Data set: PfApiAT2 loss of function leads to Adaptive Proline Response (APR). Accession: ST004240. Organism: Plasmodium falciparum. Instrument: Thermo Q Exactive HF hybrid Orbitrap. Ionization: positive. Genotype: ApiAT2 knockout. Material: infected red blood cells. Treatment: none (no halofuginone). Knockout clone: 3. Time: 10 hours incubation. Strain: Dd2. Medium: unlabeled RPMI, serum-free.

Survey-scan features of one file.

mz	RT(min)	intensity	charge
214.089	0.38	6.9e7	1
158.027	0.38	1.1e7	1
74.096	0.39	1.3e8	-
74.096	0.46	9.3e7	-
102.128	0.46	2.7e7	-
74.096	0.51	7.9e7	-
74.096	0.54	7.0e7	-
102.128	0.55	2.0e7	1
74.096	0.61	6.0e7	-
102.128	0.62	1.6e7	-
74.096	0.65	4.8e7	-
124.087	0.68	4.2e6	-
74.096	0.72	4.2e7	-
74.096	0.74	4.2e7	1
74.096	0.78	3.6e7	-
124.087	0.80	4.2e6	-
74.096	0.81	3.3e7	1
124.087	0.82	4.3e6	-
74.096	0.85	3.4e7	-
124.087	0.85	4.3e6	-
102.128	0.90	7.1e6	-
124.087	0.90	4.4e6	-
74.096	0.91	2.6e7	1
102.128	0.93	6.2e6	-
124.087	0.97	4.5e6	-
74.096	1.01	2.0e7	1
102.128	1.01	5.0e6	-
74.096	1.03	1.9e7	-
74.096	1.19	1.1e7	1
74.096	1.25	1.1e7	1
124.087	1.30	4.7e6	-
74.096	1.32	9.5e6	-
186.221	1.32	5.8e6	1
124.087	1.36	4.6e6	-
74.096	1.37	8.1e6	-
74.096	1.39	7.4e6	-
124.087	1.46	4.5e6	-
124.087	1.47	4.4e6	-
124.087	1.51	4.3e6	-
638.570	1.63	2.3e7	1
660.555	1.63	1.6e7	1
662.570	1.63	9.7e6	1
640.586	1.63	9.5e6	1
341.304	1.63	6.9e6	1
658.539	1.63	6.6e6	1
686.570	1.63	6.3e6	1
688.585	1.63	5.5e6	1
603.534	1.63	4.4e6	1
636.555	1.63	1.7e7	1
577.518	1.63	4.4e6	1
339.288	1.64	2.3e7	1
634.539	1.64	1.3e7	1
313.273	1.64	1.0e7	1
337.273	1.64	4.5e6	1
612.555	1.65	1.3e7	1
632.524	1.65	4.9e6	-
610.539	1.66	7.2e6	-
536.165	1.66	4.2e6	1
637.304	1.68	2.9e7	1
654.331	1.68	2.3e7	1
391.283	1.69	4.3e6	-
383.330	1.72	1.1e7	1
149.023	1.74	4.5e6	1
447.383	1.78	1.2e7	1
612.555	1.79	1.6e7	1
638.571	1.79	1.4e7	1
640.586	1.79	6.9e6	1
610.539	1.79	6.0e6	1
339.289	1.79	2.2e7	1
313.273	1.79	1.3e7	1
385.346	1.79	7.8e6	1
577.518	1.79	6.8e6	1
341.304	1.79	6.1e6	1
448.305	1.79	4.7e6	1
369.351	1.80	1.7e8	1
453.260	1.80	5.7e6	1
648.628	1.85	1.1e7	1
646.612	1.85	1.0e7	-
630.617	1.85	8.2e6	1
628.602	1.85	8.0e6	-
267.171	1.87	1.3e7	1
647.616	1.87	4.7e6	-
401.341	1.89	1.7e7	1
460.269	1.93	1.9e7	1
415.211	1.93	1.9e8	1
432.237	1.93	5.1e7	1
119.086	1.93	2.4e7	1
281.138	1.93	9.4e6	1
438.196	1.93	8.3e6	1
135.080	1.93	6.0e6	1
437.192	1.95	3.2e7	-
338.341	1.96	1.5e8	1
228.195	1.96	1.3e7	1
226.180	1.96	1.1e7	1
244.190	1.96	8.0e6	1
675.674	1.96	6.9e6	1
387.192	1.96	6.4e6	1
124.087	1.96	4.6e6	-
124.087	1.99	4.4e6	-
429.190	2.01	4.2e6	1
354.336	2.01	4.6e6	1
352.320	2.02	1.4e7	1
158.154	2.03	2.0e7	1
355.063	2.04	3.3e7	1
255.112	2.04	6.9e6	-
124.087	2.04	4.6e6	-
336.325	2.05	6.8e6	1
228.195	2.05	1.3e8	1
214.180	2.05	2.4e7	1
193.159	2.05	1.1e7	1
256.227	2.05	6.2e6	1
315.133	2.05	4.5e6	1
226.180	2.06	1.8e7	1
211.169	2.06	1.1e7	1
244.190	2.06	9.4e6	1
301.118	2.06	8.9e6	1
175.148	2.06	5.4e6	1
431.206	2.06	4.5e6	1
158.027	2.10	5.8e6	-
334.310	2.15	7.3e7	1
186.221	2.16	7.1e7	-
187.225	2.17	9.0e6	1
74.096	2.21	4.3e6	-
74.096	2.22	5.1e6	-
124.087	2.22	4.4e6	-
74.096	2.27	5.3e6	-
74.096	2.29	5.6e6	-
124.087	2.31	5.0e6	-
124.087	2.33	5.3e6	-
124.087	2.37	5.3e6	1
74.096	2.37	5.1e6	-
124.087	2.41	4.6e6	-
228.195	2.42	3.9e7	1
214.180	2.43	1.1e7	1
226.180	2.44	7.1e6	1
244.190	2.44	4.2e6	1
124.087	2.48	5.0e6	-
669.179	2.56	7.3e6	-
616.175	2.57	2.0e7	1
124.087	2.66	4.7e6	-
124.087	2.74	5.2e6	-
124.087	2.81	4.8e6	-
616.175	2.92	9.3e7	-
671.176	2.92	1.1e7	-
652.152	2.92	1.0e7	1
618.181	2.92	8.0e6	1
617.178	2.94	3.8e7	-
669.179	2.94	3.4e7	1
614.180	2.94	6.0e6	-
672.179	2.94	4.2e6	-
124.087	3.12	4.2e6	-
124.087	3.19	4.4e6	-
124.087	3.22	5.8e6	1
114.092	3.51	3.3e7	-
80.049	3.61	5.6e6	-
80.049	3.66	1.2e7	-
80.049	3.69	1.2e7	1
80.049	3.71	1.7e7	1
114.092	3.71	1.7e7	-
80.049	3.73	1.3e7	1
80.049	3.76	1.2e7	-
616.175	3.82	6.4e6	1
123.056	3.84	6.8e6	1
664.197	3.91	7.2e6	1
124.087	3.91	4.5e6	-
130.159	3.91	4.1e6	-
130.159	4.07	4.9e6	-
130.159	4.09	5.3e6	-
158.027	4.14	4.5e6	-
130.159	4.19	6.4e6	-
130.159	4.22	7.0e6	-
130.159	4.25	6.8e6	-
195.122	4.30	5.7e6	-
616.175	4.35	6.9e6	-
314.091	4.35	5.6e6	1
298.096	4.35	4.5e6	-
130.159	4.37	9.0e6	-
130.159	4.41	1.1e7	-
130.159	4.49	1.2e7	-
130.159	4.51	1.1e7	-
158.027	4.54	6.8e6	-
130.159	4.58	1.2e7	-
130.159	4.61	1.4e7	-
334.310	4.68	3.7e8	1
108.081	4.70	4.7e6	-
130.159	4.70	2.1e7	-
202.216	4.70	1.6e7	1
186.213	4.71	4.3e6	-
186.221	4.74	5.8e8	1
108.081	4.75	4.7e6	-
88.039	4.76	4.3e6	-
116.034	4.76	4.4e6	-
284.331	4.78	1.1e8	-
74.096	4.78	8.2e6	-
285.334	4.80	2.3e7	-
134.045	4.80	7.7e7	1
130.159	4.80	5.5e7	1
177.050	4.80	4.1e7	1
288.289	4.80	1.9e7	1
74.096	4.80	1.4e7	-
